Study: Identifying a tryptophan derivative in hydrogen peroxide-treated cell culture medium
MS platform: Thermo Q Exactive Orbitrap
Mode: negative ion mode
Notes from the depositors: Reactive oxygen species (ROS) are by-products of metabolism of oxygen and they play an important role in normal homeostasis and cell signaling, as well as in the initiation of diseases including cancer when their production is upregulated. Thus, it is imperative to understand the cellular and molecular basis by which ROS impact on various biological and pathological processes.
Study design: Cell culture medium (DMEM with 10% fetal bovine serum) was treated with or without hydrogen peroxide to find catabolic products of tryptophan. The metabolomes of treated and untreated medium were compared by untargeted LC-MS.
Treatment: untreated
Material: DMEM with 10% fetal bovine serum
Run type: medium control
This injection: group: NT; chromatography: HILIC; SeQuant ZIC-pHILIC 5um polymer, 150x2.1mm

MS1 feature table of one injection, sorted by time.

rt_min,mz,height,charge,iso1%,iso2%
26.26,286.047,5.2e4,1,17,-
26.31,244.906,5.7e4,-,-,-
26.40,146.965,1.7e5,-,-,-
26.40,310.878,2.9e4,-,-,-
26.45,95.985,7.4e4,-,-,-
26.45,98.966,3.6e4,-,-,-
26.51,203.834,2.2e4,-,-,-
26.61,83.024,7.8e4,-,-,-
26.61,93.018,7.1e4,-,-,-
26.65,174.954,2.8e4,-,-,-
26.75,118.008,7.1e4,-,-,-
26.77,98.966,3.1e4,-,-,-
26.79,114.935,7.7e4,-,-,-
26.86,93.018,6.9e4,-,-,-
26.86,94.997,4.0e4,-,-,-
26.91,98.966,3.2e4,-,-,-
27.02,98.966,3.0e4,-,-,-
27.04,114.935,7.5e4,-,-,-
27.11,174.954,2.9e4,-,-,-
27.14,98.966,3.5e4,-,-,-
27.30,114.935,7.5e4,-,-,-
27.30,94.963,3.9e4,-,-,-
27.35,92.024,5.7e4,-,-,-
27.37,83.024,7.9e4,-,-,-
27.37,107.035,5.6e4,-,-,-
27.37,132.056,2.7e4,-,-,-
27.44,93.018,5.8e4,-,-,-
27.46,91.006,2.5e4,-,-,-
27.51,98.966,3.2e4,-,-,-
27.51,91.037,2.5e4,-,-,-
27.51,174.954,2.5e4,-,-,-
27.60,174.954,2.7e4,-,-,-
27.62,91.029,2.3e4,-,-,-
27.65,93.018,6.5e4,-,-,-
27.74,114.935,7.0e4,-,-,-
27.74,98.966,3.1e4,-,-,-
27.83,93.018,6.5e4,-,-,-
27.83,94.963,4.5e4,-,-,-
27.88,174.954,2.9e4,-,-,-
28.06,98.966,3.9e4,-,-,-
